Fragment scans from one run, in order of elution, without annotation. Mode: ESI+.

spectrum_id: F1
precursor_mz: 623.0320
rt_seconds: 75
peaks:
- [331.942, 140]
- [393.963, 208]
- [413.970, 126]
- [415.965, 134]
- [455.981, 186]
- [475.989, 235]
- [477.984, 374]
- [540.004, 936]
- [558.016, 308]
- [623.032, 1000]

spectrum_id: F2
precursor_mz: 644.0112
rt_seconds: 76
peaks:
- [325.202, 576]
- [326.205, 254]
- [327.219, 1000]
- [328.218, 183]
- [329.228, 90]
- [339.181, 406]
- [340.186, 171]
- [341.196, 349]
- [602.030, 123]
- [644.012, 374]

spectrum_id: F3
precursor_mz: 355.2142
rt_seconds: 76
peaks:
- [137.071, 52]
- [145.075, 43]
- [155.061, 41]
- [157.079, 72]
- [170.084, 48]
- [337.168, 40]
- [353.197, 194]
- [355.214, 1000]

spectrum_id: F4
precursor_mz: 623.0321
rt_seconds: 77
peaks:
- [331.942, 92]
- [393.962, 169]
- [413.970, 102]
- [415.965, 109]
- [455.982, 156]
- [475.991, 207]
- [477.985, 311]
- [540.004, 824]
- [558.015, 245]
- [623.031, 1000]

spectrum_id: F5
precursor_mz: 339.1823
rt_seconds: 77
peaks:
- [131.056, 54]
- [151.050, 55]
- [153.071, 60]
- [157.076, 78]
- [161.075, 62]
- [175.088, 56]
- [214.895, 54]
- [226.895, 64]
- [337.168, 67]
- [339.181, 1000]

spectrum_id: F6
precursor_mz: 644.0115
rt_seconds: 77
peaks:
- [325.201, 639]
- [326.204, 101]
- [327.216, 1000]
- [328.220, 256]
- [339.182, 445]
- [340.185, 151]
- [341.200, 355]
- [343.211, 129]
- [602.026, 338]
- [644.011, 355]

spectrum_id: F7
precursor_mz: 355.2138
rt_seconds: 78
peaks:
- [93.037, 54]
- [161.039, 49]
- [180.077, 50]
- [195.098, 54]
- [207.093, 48]
- [221.006, 50]
- [295.180, 50]
- [353.165, 70]
- [353.195, 85]
- [355.213, 1000]

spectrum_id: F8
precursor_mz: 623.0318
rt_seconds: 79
peaks:
- [331.943, 92]
- [393.963, 170]
- [413.970, 117]
- [415.965, 109]
- [455.983, 175]
- [475.988, 204]
- [477.984, 349]
- [540.004, 880]
- [558.015, 285]
- [623.031, 1000]

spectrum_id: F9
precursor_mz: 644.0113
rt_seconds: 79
peaks:
- [325.202, 673]
- [327.218, 1000]
- [328.220, 183]
- [339.183, 600]
- [340.186, 141]
- [341.167, 92]
- [341.197, 333]
- [342.196, 101]
- [602.018, 178]
- [644.008, 595]

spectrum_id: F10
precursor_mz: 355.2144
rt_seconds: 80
peaks:
- [107.053, 51]
- [121.073, 48]
- [131.057, 50]
- [144.902, 52]
- [145.076, 50]
- [189.109, 45]
- [227.091, 65]
- [353.199, 261]
- [355.213, 1000]

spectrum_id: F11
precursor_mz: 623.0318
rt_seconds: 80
peaks:
- [393.962, 192]
- [413.970, 121]
- [415.966, 111]
- [455.982, 180]
- [475.988, 178]
- [477.985, 330]
- [540.003, 900]
- [541.008, 98]
- [558.015, 282]
- [623.032, 1000]

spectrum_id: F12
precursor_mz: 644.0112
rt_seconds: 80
peaks:
- [325.204, 572]
- [326.204, 304]
- [327.216, 1000]
- [328.223, 202]
- [339.182, 573]
- [340.186, 139]
- [341.198, 544]
- [342.201, 148]
- [602.033, 123]
- [644.009, 338]

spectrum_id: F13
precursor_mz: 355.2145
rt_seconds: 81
peaks:
- [81.035, 62]
- [107.055, 105]
- [119.054, 62]
- [131.053, 46]
- [207.098, 53]
- [239.832, 46]
- [276.873, 47]
- [285.013, 54]
- [353.198, 219]
- [355.214, 1000]

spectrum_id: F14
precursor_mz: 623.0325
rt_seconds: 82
peaks:
- [331.943, 97]
- [393.963, 167]
- [413.970, 101]
- [415.965, 114]
- [455.982, 168]
- [475.988, 186]
- [477.985, 326]
- [540.004, 821]
- [558.014, 283]
- [623.032, 1000]

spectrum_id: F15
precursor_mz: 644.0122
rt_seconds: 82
peaks:
- [323.187, 113]
- [325.201, 590]
- [326.203, 186]
- [327.217, 1000]
- [328.223, 296]
- [339.182, 502]
- [340.185, 192]
- [341.199, 501]
- [602.016, 200]
- [644.010, 328]

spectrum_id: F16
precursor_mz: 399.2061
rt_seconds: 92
peaks:
- [115.929, 93]
- [130.973, 34]
- [133.942, 99]
- [148.988, 40]
- [214.899, 39]
- [247.915, 36]
- [339.182, 179]
- [341.197, 69]
- [357.193, 39]
- [399.208, 1000]

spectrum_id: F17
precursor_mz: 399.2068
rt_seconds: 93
peaks:
- [115.930, 111]
- [133.942, 62]
- [188.895, 27]
- [339.182, 179]
- [340.185, 68]
- [341.196, 48]
- [355.939, 30]
- [373.956, 47]
- [393.965, 30]
- [399.207, 1000]

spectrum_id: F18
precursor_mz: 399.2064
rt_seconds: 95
peaks:
- [115.931, 174]
- [133.942, 164]
- [149.072, 61]
- [224.923, 56]
- [247.914, 86]
- [332.936, 59]
- [339.183, 330]
- [340.183, 57]
- [341.197, 167]
- [399.205, 1000]

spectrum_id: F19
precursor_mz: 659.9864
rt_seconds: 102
peaks:
- [325.203, 189]
- [327.218, 269]
- [339.183, 560]
- [340.183, 193]
- [341.198, 1000]
- [342.200, 278]
- [343.214, 333]
- [355.184, 221]
- [355.213, 384]
- [357.192, 289]

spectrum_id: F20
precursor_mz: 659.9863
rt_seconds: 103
peaks:
- [325.200, 114]
- [327.220, 267]
- [339.181, 546]
- [340.187, 252]
- [341.197, 1000]
- [342.202, 303]
- [343.209, 110]
- [355.178, 166]
- [355.217, 167]
- [357.194, 283]

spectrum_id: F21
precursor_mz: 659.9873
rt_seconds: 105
peaks:
- [325.200, 183]
- [327.219, 240]
- [339.182, 634]
- [340.184, 198]
- [341.197, 1000]
- [342.201, 311]
- [343.212, 277]
- [355.178, 279]
- [355.215, 315]
- [357.192, 212]

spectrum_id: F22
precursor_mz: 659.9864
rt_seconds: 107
peaks:
- [327.218, 124]
- [339.181, 637]
- [340.184, 203]
- [341.198, 1000]
- [342.201, 369]
- [343.215, 169]
- [353.196, 148]
- [355.180, 219]
- [355.215, 283]
- [357.196, 214]

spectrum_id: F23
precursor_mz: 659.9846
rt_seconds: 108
peaks:
- [327.217, 228]
- [339.184, 562]
- [340.185, 239]
- [341.197, 1000]
- [342.203, 229]
- [343.213, 278]
- [355.179, 213]
- [355.216, 226]
- [359.210, 204]
- [361.228, 124]

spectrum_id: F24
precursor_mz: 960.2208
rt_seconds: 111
peaks:
- [325.203, 92]
- [337.168, 83]
- [339.183, 1000]
- [340.186, 310]
- [341.200, 903]
- [342.200, 235]
- [343.214, 86]
- [357.194, 58]
- [644.014, 921]
- [645.013, 137]

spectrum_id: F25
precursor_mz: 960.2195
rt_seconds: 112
peaks:
- [325.206, 105]
- [339.183, 1000]
- [340.187, 269]
- [341.198, 938]
- [342.201, 209]
- [343.208, 109]
- [357.194, 91]
- [360.209, 55]
- [622.027, 63]
- [644.012, 781]

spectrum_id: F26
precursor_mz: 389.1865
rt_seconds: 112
peaks:
- [177.066, 1000]
- [187.091, 54]
- [207.080, 545]
- [255.053, 64]
- [313.893, 54]
- [343.182, 53]
- [371.169, 83]
- [387.173, 88]
- [387.205, 80]
- [389.185, 323]

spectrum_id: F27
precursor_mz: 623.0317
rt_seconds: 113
peaks:
- [393.962, 175]
- [413.970, 113]
- [415.966, 102]
- [455.983, 163]
- [475.989, 165]
- [477.985, 313]
- [540.004, 859]
- [541.007, 101]
- [558.014, 282]
- [623.032, 1000]

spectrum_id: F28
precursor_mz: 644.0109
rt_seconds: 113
peaks:
- [323.185, 59]
- [325.201, 387]
- [326.209, 164]
- [327.217, 1000]
- [328.214, 138]
- [339.182, 282]
- [340.188, 100]
- [341.196, 322]
- [602.019, 119]
- [644.012, 258]

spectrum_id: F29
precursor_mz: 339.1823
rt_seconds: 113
peaks:
- [149.070, 66]
- [162.103, 70]
- [163.110, 275]
- [176.120, 97]
- [246.168, 132]
- [247.174, 66]
- [262.914, 80]
- [322.247, 72]
- [337.166, 70]
- [339.182, 1000]

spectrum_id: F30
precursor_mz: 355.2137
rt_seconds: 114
peaks:
- [119.056, 65]
- [123.088, 56]
- [145.075, 95]
- [169.078, 110]
- [171.096, 56]
- [177.065, 66]
- [187.012, 51]
- [353.159, 76]
- [353.199, 592]
- [355.214, 1000]

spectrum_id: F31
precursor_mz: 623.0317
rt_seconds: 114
peaks:
- [393.963, 198]
- [413.970, 117]
- [415.965, 120]
- [455.983, 168]
- [475.989, 193]
- [477.985, 302]
- [540.003, 870]
- [541.007, 103]
- [558.015, 281]
- [623.031, 1000]

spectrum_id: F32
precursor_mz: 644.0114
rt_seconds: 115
peaks:
- [325.200, 529]
- [326.208, 217]
- [327.218, 1000]
- [328.220, 217]
- [339.183, 521]
- [341.197, 381]
- [342.201, 74]
- [343.208, 91]
- [602.023, 127]
- [644.005, 209]

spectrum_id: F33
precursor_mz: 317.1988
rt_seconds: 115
peaks:
- [93.036, 604]
- [105.038, 625]
- [119.055, 753]
- [131.058, 744]
- [133.074, 839]
- [143.059, 616]
- [145.075, 1000]
- [147.091, 958]
- [159.092, 854]
- [173.109, 612]

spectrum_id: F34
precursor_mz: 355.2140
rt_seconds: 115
peaks:
- [123.054, 52]
- [159.093, 43]
- [177.066, 46]
- [191.121, 39]
- [353.197, 245]
- [355.213, 1000]

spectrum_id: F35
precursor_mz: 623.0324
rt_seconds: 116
peaks:
- [331.943, 113]
- [393.963, 220]
- [413.970, 142]
- [415.965, 143]
- [455.982, 183]
- [475.990, 227]
- [477.985, 324]
- [540.004, 910]
- [558.015, 293]
- [623.032, 1000]

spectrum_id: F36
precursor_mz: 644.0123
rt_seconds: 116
peaks:
- [325.202, 585]
- [326.208, 199]
- [327.219, 1000]
- [328.221, 269]
- [339.183, 657]
- [340.185, 120]
- [341.200, 562]
- [342.201, 109]
- [602.027, 184]
- [644.014, 484]

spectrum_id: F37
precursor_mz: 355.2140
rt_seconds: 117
peaks:
- [105.036, 39]
- [119.056, 59]
- [189.108, 40]
- [197.107, 48]
- [226.868, 39]
- [232.949, 36]
- [312.899, 40]
- [337.168, 46]
- [353.195, 156]
- [355.213, 1000]

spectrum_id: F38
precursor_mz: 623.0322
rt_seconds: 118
peaks:
- [393.963, 164]
- [413.969, 99]
- [415.966, 105]
- [455.982, 156]
- [475.989, 184]
- [477.985, 332]
- [540.004, 811]
- [541.007, 100]
- [558.015, 262]
- [623.032, 1000]

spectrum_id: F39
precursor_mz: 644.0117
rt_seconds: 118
peaks:
- [325.202, 422]
- [326.204, 143]
- [327.217, 1000]
- [328.220, 209]
- [339.184, 380]
- [340.186, 111]
- [341.198, 396]
- [342.202, 66]
- [343.217, 72]
- [644.011, 350]

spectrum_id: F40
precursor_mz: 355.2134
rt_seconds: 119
peaks:
- [131.061, 60]
- [133.078, 99]
- [135.053, 52]
- [156.080, 45]
- [162.893, 51]
- [199.129, 49]
- [220.916, 76]
- [280.914, 54]
- [353.198, 259]
- [355.214, 1000]

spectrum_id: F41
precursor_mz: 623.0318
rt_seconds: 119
peaks:
- [331.943, 107]
- [393.962, 185]
- [413.969, 111]
- [415.965, 122]
- [455.980, 162]
- [475.989, 200]
- [477.985, 327]
- [540.003, 901]
- [558.014, 286]
- [623.031, 1000]

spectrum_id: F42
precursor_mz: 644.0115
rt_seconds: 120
peaks:
- [325.202, 559]
- [327.218, 1000]
- [328.218, 273]
- [339.185, 448]
- [340.182, 118]
- [341.197, 386]
- [342.200, 107]
- [343.214, 135]
- [602.019, 140]
- [644.013, 451]

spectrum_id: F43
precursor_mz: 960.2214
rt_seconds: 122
peaks:
- [325.206, 84]
- [337.165, 70]
- [339.183, 1000]
- [340.185, 173]
- [341.197, 740]
- [342.201, 203]
- [343.211, 58]
- [357.195, 105]
- [644.011, 806]
- [645.014, 176]

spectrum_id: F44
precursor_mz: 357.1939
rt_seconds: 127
peaks:
- [131.057, 78]
- [155.062, 64]
- [157.077, 62]
- [159.093, 95]
- [175.087, 58]
- [183.097, 94]
- [197.116, 69]
- [355.180, 181]
- [355.213, 380]
- [357.194, 1000]

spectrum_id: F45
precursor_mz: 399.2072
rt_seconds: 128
peaks:
- [115.930, 284]
- [130.973, 54]
- [133.943, 93]
- [187.128, 68]
- [247.917, 58]
- [269.107, 54]
- [339.182, 350]
- [341.194, 98]
- [393.964, 83]
- [399.206, 1000]

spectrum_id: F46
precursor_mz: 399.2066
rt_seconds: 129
peaks:
- [105.042, 68]
- [107.052, 66]
- [115.930, 195]
- [133.942, 76]
- [339.182, 351]
- [340.182, 117]
- [341.195, 98]
- [373.953, 75]
- [397.186, 58]
- [399.207, 1000]

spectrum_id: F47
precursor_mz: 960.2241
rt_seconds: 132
peaks:
- [339.183, 1000]
- [340.185, 223]
- [341.197, 866]
- [342.203, 213]
- [343.215, 280]
- [344.219, 48]
- [345.225, 48]
- [357.197, 73]
- [644.011, 759]
- [645.011, 105]

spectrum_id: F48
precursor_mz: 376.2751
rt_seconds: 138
peaks:
- [93.038, 93]
- [107.054, 66]
- [157.079, 79]
- [171.091, 73]
- [176.060, 79]
- [185.109, 83]
- [203.087, 161]
- [217.104, 119]
- [339.180, 94]
- [376.275, 1000]

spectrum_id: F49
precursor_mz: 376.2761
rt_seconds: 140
peaks:
- [121.076, 110]
- [171.098, 99]
- [189.067, 97]
- [203.087, 279]
- [332.187, 104]
- [339.186, 106]
- [374.195, 269]
- [374.227, 266]
- [374.260, 125]
- [376.275, 1000]

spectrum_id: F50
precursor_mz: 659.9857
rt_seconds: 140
peaks:
- [327.218, 118]
- [339.183, 225]
- [340.186, 81]
- [341.198, 454]
- [342.199, 104]
- [343.209, 114]
- [355.177, 109]
- [355.215, 140]
- [359.209, 1000]
- [360.214, 147]

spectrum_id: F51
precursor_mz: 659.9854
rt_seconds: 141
peaks:
- [327.218, 259]
- [339.184, 480]
- [341.200, 1000]
- [342.201, 135]
- [343.213, 160]
- [355.180, 153]
- [355.212, 142]
- [357.194, 318]
- [359.210, 666]
- [360.212, 149]

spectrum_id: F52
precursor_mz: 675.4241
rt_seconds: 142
peaks:
- [339.182, 132]
- [340.186, 66]
- [341.196, 140]
- [343.213, 75]
- [355.214, 374]
- [356.217, 161]
- [357.195, 311]
- [359.208, 1000]
- [360.212, 172]
- [361.225, 75]

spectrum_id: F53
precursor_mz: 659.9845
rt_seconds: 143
peaks:
- [327.216, 239]
- [339.182, 530]
- [340.184, 303]
- [341.198, 1000]
- [342.202, 258]
- [343.177, 206]
- [343.213, 257]
- [355.213, 320]
- [357.194, 352]
- [359.209, 337]

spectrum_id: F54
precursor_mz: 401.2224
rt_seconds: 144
peaks:
- [115.929, 182]
- [133.944, 81]
- [173.067, 76]
- [261.068, 76]
- [339.178, 207]
- [341.199, 335]
- [343.205, 90]
- [393.965, 86]
- [399.208, 337]
- [401.220, 1000]

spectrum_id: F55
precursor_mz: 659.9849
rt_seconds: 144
peaks:
- [325.201, 205]
- [327.217, 430]
- [339.183, 650]
- [340.184, 286]
- [341.197, 1000]
- [342.201, 212]
- [343.215, 207]
- [355.219, 152]
- [357.196, 408]
- [359.210, 246]

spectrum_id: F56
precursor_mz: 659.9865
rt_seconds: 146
peaks:
- [325.204, 166]
- [327.216, 247]
- [339.182, 462]
- [340.187, 177]
- [341.198, 1000]
- [342.200, 221]
- [343.214, 267]
- [355.178, 174]
- [357.190, 329]
- [359.210, 178]

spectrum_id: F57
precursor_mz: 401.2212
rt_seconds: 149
peaks:
- [115.929, 105]
- [133.943, 71]
- [247.918, 116]
- [339.179, 98]
- [340.186, 64]
- [341.195, 254]
- [359.202, 86]
- [399.207, 129]
- [399.299, 84]
- [401.222, 1000]

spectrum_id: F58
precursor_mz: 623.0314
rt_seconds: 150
peaks:
- [393.963, 199]
- [413.969, 110]
- [415.966, 106]
- [455.981, 163]
- [475.988, 193]
- [477.985, 333]
- [540.003, 817]
- [541.008, 100]
- [558.015, 267]
- [623.032, 1000]

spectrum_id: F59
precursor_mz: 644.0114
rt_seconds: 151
peaks:
- [325.201, 663]
- [326.205, 263]
- [327.217, 1000]
- [328.222, 240]
- [339.182, 740]
- [340.184, 220]
- [341.197, 455]
- [342.204, 156]
- [343.211, 153]
- [644.013, 511]

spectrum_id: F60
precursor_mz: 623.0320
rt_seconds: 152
peaks:
- [331.943, 93]
- [393.963, 191]
- [413.968, 124]
- [415.965, 114]
- [455.982, 175]
- [475.988, 178]
- [477.985, 334]
- [540.003, 861]
- [558.014, 295]
- [623.031, 1000]

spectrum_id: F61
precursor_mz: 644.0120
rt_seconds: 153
peaks:
- [325.203, 790]
- [327.218, 1000]
- [328.221, 216]
- [339.183, 417]
- [340.188, 171]
- [341.197, 560]
- [342.201, 110]
- [343.209, 109]
- [602.027, 121]
- [644.007, 218]

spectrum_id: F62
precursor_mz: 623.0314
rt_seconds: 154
peaks:
- [331.942, 105]
- [393.963, 212]
- [413.970, 117]
- [415.965, 114]
- [455.982, 168]
- [475.989, 202]
- [477.985, 371]
- [540.004, 918]
- [558.016, 290]
- [623.032, 1000]

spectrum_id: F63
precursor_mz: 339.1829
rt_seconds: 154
peaks:
- [93.038, 73]
- [129.041, 94]
- [135.091, 106]
- [149.107, 82]
- [163.089, 104]
- [165.105, 74]
- [187.123, 70]
- [227.167, 76]
- [241.136, 79]
- [339.182, 1000]

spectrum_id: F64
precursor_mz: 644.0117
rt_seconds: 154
peaks:
- [325.204, 719]
- [326.210, 230]
- [327.218, 1000]
- [328.221, 279]
- [339.185, 409]
- [341.195, 529]
- [342.202, 212]
- [602.022, 124]
- [622.029, 169]
- [644.013, 268]

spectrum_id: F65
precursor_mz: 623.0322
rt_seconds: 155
peaks:
- [393.963, 202]
- [413.970, 113]
- [415.965, 110]
- [455.983, 166]
- [475.989, 191]
- [477.984, 355]
- [540.004, 902]
- [541.006, 98]
- [558.015, 273]
- [623.031, 1000]

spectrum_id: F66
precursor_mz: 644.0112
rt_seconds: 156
peaks:
- [325.201, 627]
- [326.206, 237]
- [327.218, 1000]
- [328.223, 394]
- [339.181, 482]
- [340.188, 206]
- [341.201, 584]
- [343.212, 166]
- [602.019, 190]
- [644.009, 325]

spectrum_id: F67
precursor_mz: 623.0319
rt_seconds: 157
peaks:
- [331.944, 86]
- [393.962, 187]
- [413.971, 117]
- [415.965, 121]
- [455.981, 157]
- [475.988, 201]
- [477.985, 326]
- [540.003, 828]
- [558.014, 252]
- [623.032, 1000]

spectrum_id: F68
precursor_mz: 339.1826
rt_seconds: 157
peaks:
- [109.034, 183]
- [121.072, 243]
- [133.073, 328]
- [147.055, 164]
- [147.091, 176]
- [151.086, 621]
- [157.078, 197]
- [159.094, 199]
- [175.090, 194]
- [339.182, 1000]

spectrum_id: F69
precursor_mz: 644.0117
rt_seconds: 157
peaks:
- [325.204, 564]
- [326.208, 264]
- [327.217, 1000]
- [328.219, 236]
- [339.183, 505]
- [341.197, 435]
- [342.200, 141]
- [357.191, 117]
- [602.018, 219]
- [644.009, 533]

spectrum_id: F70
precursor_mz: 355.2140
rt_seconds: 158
peaks:
- [81.034, 68]
- [91.022, 60]
- [143.059, 81]
- [157.077, 59]
- [197.109, 60]
- [289.053, 68]
- [295.189, 60]
- [339.179, 88]
- [353.197, 95]
- [355.213, 1000]

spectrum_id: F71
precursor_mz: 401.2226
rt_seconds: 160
peaks:
- [107.054, 16]
- [115.929, 37]
- [323.186, 14]
- [339.144, 21]
- [339.180, 42]
- [341.199, 286]
- [342.199, 67]
- [343.180, 17]
- [399.204, 79]
- [401.222, 1000]

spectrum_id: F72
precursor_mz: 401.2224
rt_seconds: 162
peaks:
- [115.928, 55]
- [121.072, 23]
- [133.941, 26]
- [339.182, 55]
- [340.184, 24]
- [341.198, 266]
- [342.204, 72]
- [343.207, 35]
- [399.205, 101]
- [401.221, 1000]

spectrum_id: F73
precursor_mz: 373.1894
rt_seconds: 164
peaks:
- [133.073, 72]
- [157.073, 85]
- [161.032, 67]
- [271.916, 126]
- [329.162, 90]
- [341.163, 163]
- [355.174, 168]
- [371.174, 292]
- [371.207, 122]
- [373.189, 1000]

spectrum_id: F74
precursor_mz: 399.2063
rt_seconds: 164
peaks:
- [115.930, 172]
- [148.985, 56]
- [159.090, 69]
- [247.926, 62]
- [339.183, 197]
- [340.181, 81]
- [341.196, 79]
- [357.190, 147]
- [373.954, 65]
- [399.207, 1000]

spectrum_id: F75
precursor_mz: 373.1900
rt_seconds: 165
peaks:
- [120.948, 121]
- [155.062, 72]
- [171.098, 81]
- [189.067, 76]
- [247.914, 120]
- [355.180, 187]
- [355.942, 71]
- [371.174, 407]
- [371.209, 261]
- [373.188, 1000]

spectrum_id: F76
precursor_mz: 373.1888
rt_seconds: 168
peaks:
- [84.925, 84]
- [161.069, 85]
- [229.913, 94]
- [243.923, 84]
- [247.913, 154]
- [299.112, 121]
- [313.127, 86]
- [355.180, 220]
- [371.171, 178]
- [373.188, 1000]

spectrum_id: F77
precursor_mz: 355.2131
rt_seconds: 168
peaks:
- [131.059, 125]
- [157.077, 158]
- [159.094, 84]
- [171.091, 91]
- [183.095, 121]
- [197.116, 113]
- [200.132, 81]
- [339.178, 142]
- [353.196, 263]
- [355.215, 1000]

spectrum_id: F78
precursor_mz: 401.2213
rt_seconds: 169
peaks:
- [115.930, 56]
- [133.943, 64]
- [145.077, 34]
- [339.181, 83]
- [341.200, 269]
- [342.196, 92]
- [343.205, 34]
- [357.197, 38]
- [399.208, 82]
- [401.222, 1000]

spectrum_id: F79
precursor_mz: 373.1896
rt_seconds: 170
peaks:
- [143.059, 87]
- [183.094, 57]
- [297.979, 77]
- [313.925, 67]
- [318.987, 71]
- [355.177, 219]
- [355.945, 69]
- [371.172, 242]
- [371.208, 110]
- [373.190, 1000]

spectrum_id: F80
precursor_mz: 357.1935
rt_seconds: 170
peaks:
- [143.060, 46]
- [145.075, 40]
- [149.071, 45]
- [155.059, 56]
- [157.077, 43]
- [183.097, 64]
- [339.180, 45]
- [355.178, 261]
- [355.210, 194]
- [357.194, 1000]

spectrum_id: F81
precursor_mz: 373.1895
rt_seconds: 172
peaks:
- [131.060, 38]
- [185.112, 40]
- [224.907, 35]
- [246.902, 38]
- [297.975, 40]
- [339.143, 37]
- [355.177, 169]
- [371.173, 145]
- [371.208, 55]
- [373.189, 1000]

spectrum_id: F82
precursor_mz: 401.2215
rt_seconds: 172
peaks:
- [115.929, 44]
- [133.941, 45]
- [149.072, 39]
- [217.039, 30]
- [339.181, 50]
- [341.196, 295]
- [342.205, 85]
- [357.191, 32]
- [399.204, 57]
- [401.222, 1000]

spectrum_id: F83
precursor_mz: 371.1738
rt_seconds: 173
peaks:
- [187.050, 358]
- [201.068, 265]
- [243.120, 306]
- [257.091, 250]
- [339.143, 377]
- [355.183, 621]
- [355.939, 352]
- [369.159, 458]
- [369.191, 517]
- [371.174, 1000]

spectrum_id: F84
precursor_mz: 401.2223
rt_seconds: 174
peaks:
- [115.929, 243]
- [159.010, 97]
- [171.095, 69]
- [294.964, 75]
- [339.180, 159]
- [340.184, 85]
- [341.197, 296]
- [358.197, 100]
- [399.202, 229]
- [401.222, 1000]

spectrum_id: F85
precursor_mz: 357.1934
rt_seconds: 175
peaks:
- [105.039, 125]
- [145.073, 131]
- [155.057, 109]
- [157.075, 136]
- [161.107, 113]
- [197.108, 108]
- [339.187, 114]
- [355.177, 411]
- [355.214, 658]
- [357.194, 1000]

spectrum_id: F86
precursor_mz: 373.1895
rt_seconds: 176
peaks:
- [93.036, 53]
- [135.051, 51]
- [157.075, 59]
- [341.165, 56]
- [355.176, 126]
- [355.943, 67]
- [357.156, 60]
- [371.173, 241]
- [371.213, 99]
- [373.189, 1000]

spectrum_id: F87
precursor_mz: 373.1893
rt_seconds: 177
peaks:
- [76.935, 78]
- [131.056, 79]
- [161.072, 126]
- [161.112, 106]
- [313.940, 84]
- [329.162, 96]
- [355.179, 146]
- [371.174, 374]
- [371.207, 227]
- [373.190, 1000]

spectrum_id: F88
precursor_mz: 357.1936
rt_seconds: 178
peaks:
- [95.052, 74]
- [105.039, 92]
- [107.054, 98]
- [121.037, 75]
- [145.075, 97]
- [157.075, 89]
- [197.113, 134]
- [355.178, 264]
- [355.215, 288]
- [357.193, 1000]

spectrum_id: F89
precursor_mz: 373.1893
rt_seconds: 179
peaks:
- [137.066, 66]
- [158.083, 93]
- [161.069, 92]
- [185.113, 79]
- [187.055, 63]
- [327.148, 69]
- [355.180, 65]
- [371.171, 337]
- [371.211, 145]
- [373.191, 1000]

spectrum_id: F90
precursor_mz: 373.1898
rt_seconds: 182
peaks:
- [95.051, 76]
- [183.094, 70]
- [187.055, 64]
- [218.073, 62]
- [245.132, 65]
- [247.919, 84]
- [327.142, 156]
- [355.183, 99]
- [371.173, 523]
- [373.189, 1000]

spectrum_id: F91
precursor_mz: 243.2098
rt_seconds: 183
peaks:
- [96.048, 216]
- [172.138, 361]
- [178.137, 261]
- [192.151, 276]
- [206.168, 252]
- [213.178, 531]
- [220.186, 324]
- [222.186, 242]
- [234.205, 443]
- [243.211, 1000]

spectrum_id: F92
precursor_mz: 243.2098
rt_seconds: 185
peaks:
- [122.067, 336]
- [158.119, 390]
- [165.126, 414]
- [178.138, 358]
- [180.152, 338]
- [206.171, 494]
- [213.179, 617]
- [220.187, 496]
- [234.205, 822]
- [243.209, 1000]

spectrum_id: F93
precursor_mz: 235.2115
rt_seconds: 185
peaks:
- [84.926, 85]
- [95.052, 94]
- [96.048, 83]
- [148.986, 79]
- [192.153, 112]
- [194.171, 106]
- [207.178, 162]
- [214.186, 373]
- [220.190, 96]
- [235.211, 1000]

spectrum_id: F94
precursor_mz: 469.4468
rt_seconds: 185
peaks:
- [467.431, 636]
- [469.447, 1000]

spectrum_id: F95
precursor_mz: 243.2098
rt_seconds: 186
peaks:
- [95.052, 295]
- [96.048, 340]
- [172.136, 308]
- [178.137, 344]
- [192.154, 302]
- [206.170, 474]
- [213.178, 468]
- [220.187, 496]
- [234.204, 618]
- [243.210, 1000]

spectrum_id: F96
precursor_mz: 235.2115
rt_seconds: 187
peaks:
- [130.974, 83]
- [136.082, 77]
- [148.987, 100]
- [172.137, 78]
- [194.168, 87]
- [206.171, 117]
- [207.178, 201]
- [214.186, 391]
- [218.172, 81]
- [235.211, 1000]

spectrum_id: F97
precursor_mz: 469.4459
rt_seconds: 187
peaks:
- [467.432, 783]
- [469.447, 1000]

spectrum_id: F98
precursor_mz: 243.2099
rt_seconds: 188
peaks:
- [96.048, 299]
- [158.118, 337]
- [178.136, 394]
- [192.154, 314]
- [206.171, 556]
- [213.180, 776]
- [215.175, 319]
- [220.187, 620]
- [234.204, 522]
- [243.209, 1000]

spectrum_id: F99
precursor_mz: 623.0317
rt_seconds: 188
peaks:
- [351.951, 78]
- [393.963, 178]
- [413.970, 105]
- [415.965, 95]
- [455.981, 138]
- [475.988, 181]
- [477.985, 300]
- [540.004, 795]
- [558.015, 244]
- [623.032, 1000]

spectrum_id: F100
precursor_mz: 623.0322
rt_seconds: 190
peaks:
- [393.962, 157]
- [413.970, 94]
- [415.966, 106]
- [455.982, 155]
- [475.990, 155]
- [477.984, 310]
- [540.003, 745]
- [541.007, 95]
- [558.015, 258]
- [623.032, 1000]

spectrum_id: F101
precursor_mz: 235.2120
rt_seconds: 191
peaks:
- [96.049, 75]
- [158.119, 74]
- [180.153, 73]
- [192.154, 57]
- [194.170, 61]
- [206.170, 63]
- [207.178, 228]
- [208.185, 70]
- [214.187, 439]
- [235.212, 1000]

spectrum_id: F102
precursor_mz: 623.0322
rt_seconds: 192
peaks:
- [331.942, 93]
- [393.963, 166]
- [415.967, 116]
- [455.981, 163]
- [475.989, 189]
- [477.984, 272]
- [540.004, 784]
- [541.005, 101]
- [558.014, 248]
- [623.031, 1000]

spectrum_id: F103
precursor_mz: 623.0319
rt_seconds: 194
peaks:
- [331.943, 92]
- [393.962, 190]
- [415.966, 110]
- [455.981, 164]
- [475.989, 159]
- [477.985, 325]
- [540.003, 866]
- [541.008, 99]
- [558.015, 270]
- [623.032, 1000]

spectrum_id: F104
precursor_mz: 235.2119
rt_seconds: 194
peaks:
- [95.053, 65]
- [96.049, 57]
- [166.135, 66]
- [180.153, 74]
- [206.170, 61]
- [207.178, 221]
- [208.186, 74]
- [214.187, 383]
- [220.187, 65]
- [235.212, 1000]

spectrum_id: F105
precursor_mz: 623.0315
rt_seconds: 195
peaks:
- [393.963, 138]
- [413.969, 86]
- [415.966, 108]
- [455.982, 128]
- [475.990, 167]
- [477.985, 279]
- [540.003, 776]
- [541.007, 85]
- [558.016, 229]
- [623.032, 1000]

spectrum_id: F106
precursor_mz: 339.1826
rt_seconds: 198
peaks:
- [91.021, 140]
- [109.033, 90]
- [119.059, 82]
- [123.087, 85]
- [149.068, 134]
- [159.094, 146]
- [163.085, 85]
- [189.107, 95]
- [294.191, 340]
- [339.182, 1000]

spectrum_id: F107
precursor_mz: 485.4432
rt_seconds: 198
peaks:
- [246.205, 19]
- [258.203, 16]
- [343.300, 20]
- [425.376, 12]
- [439.399, 19]
- [465.413, 41]
- [467.430, 199]
- [468.435, 68]
- [483.433, 33]
- [485.442, 1000]

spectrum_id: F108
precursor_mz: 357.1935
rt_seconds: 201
peaks:
- [93.036, 28]
- [119.056, 28]
- [147.091, 49]
- [157.072, 27]
- [253.175, 29]
- [297.130, 70]
- [339.179, 36]
- [355.179, 260]
- [355.215, 65]
- [357.193, 1000]

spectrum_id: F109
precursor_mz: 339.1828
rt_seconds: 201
peaks:
- [91.021, 112]
- [107.054, 95]
- [121.073, 116]
- [133.073, 180]
- [135.091, 83]
- [145.073, 168]
- [147.091, 133]
- [149.108, 87]
- [167.061, 78]
- [339.182, 1000]

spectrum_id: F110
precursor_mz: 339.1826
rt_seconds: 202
peaks:
- [95.055, 200]
- [107.055, 288]
- [121.072, 237]
- [133.074, 220]
- [135.088, 176]
- [145.076, 207]
- [149.107, 211]
- [157.076, 191]
- [159.092, 212]
- [339.181, 1000]

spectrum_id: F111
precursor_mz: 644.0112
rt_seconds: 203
peaks:
- [264.254, 135]
- [325.203, 513]
- [327.219, 760]
- [328.223, 155]
- [339.183, 233]
- [341.199, 1000]
- [342.201, 162]
- [502.498, 135]
- [520.505, 219]
- [644.015, 153]

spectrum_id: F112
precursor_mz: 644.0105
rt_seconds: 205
peaks:
- [325.203, 269]
- [326.207, 74]
- [327.217, 230]
- [341.198, 1000]
- [342.202, 222]
- [343.211, 69]
- [502.497, 69]
- [520.509, 58]
- [602.027, 44]
- [644.013, 76]

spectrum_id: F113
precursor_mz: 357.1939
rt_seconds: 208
peaks:
- [133.073, 39]
- [145.076, 45]
- [147.090, 57]
- [157.075, 57]
- [183.096, 40]
- [209.117, 36]
- [339.185, 101]
- [355.179, 256]
- [355.215, 144]
- [357.193, 1000]

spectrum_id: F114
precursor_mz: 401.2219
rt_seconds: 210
peaks:
- [115.929, 81]
- [161.070, 72]
- [222.186, 43]
- [235.210, 129]
- [339.178, 102]
- [341.198, 302]
- [343.212, 198]
- [357.165, 72]
- [399.211, 200]
- [401.222, 1000]

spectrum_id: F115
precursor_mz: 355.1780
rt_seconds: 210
peaks:
- [91.020, 19]
- [105.038, 33]
- [119.056, 21]
- [131.056, 27]
- [143.061, 20]
- [145.075, 17]
- [215.042, 20]
- [337.159, 17]
- [353.166, 31]
- [355.178, 1000]

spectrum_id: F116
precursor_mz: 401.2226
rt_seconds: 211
peaks:
- [91.020, 107]
- [115.929, 125]
- [194.915, 74]
- [214.188, 73]
- [243.210, 78]
- [339.182, 175]
- [341.197, 526]
- [343.211, 161]
- [399.206, 352]
- [401.222, 1000]

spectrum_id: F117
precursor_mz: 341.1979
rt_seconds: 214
peaks:
- [81.035, 38]
- [119.056, 35]
- [121.072, 34]
- [133.074, 76]
- [147.098, 32]
- [149.071, 34]
- [173.079, 35]
- [173.106, 42]
- [339.183, 216]
- [341.196, 1000]

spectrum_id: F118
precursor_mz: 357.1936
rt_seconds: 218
peaks:
- [117.040, 74]
- [143.060, 81]
- [145.074, 96]
- [157.075, 105]
- [159.051, 75]
- [159.095, 84]
- [197.111, 98]
- [355.179, 508]
- [355.213, 209]
- [357.195, 1000]

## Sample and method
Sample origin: Sarcophyton glaucum
Instrument: maXis
Run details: extract: dichloromethane-methanol (1:1); setting: marine, 5-30 m depth; material: soft coral, dried; method: C18 reverse phase, ESI positive, maXis
Title: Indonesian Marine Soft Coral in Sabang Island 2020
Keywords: Diterpenoid, Cembrane, Sabang Island
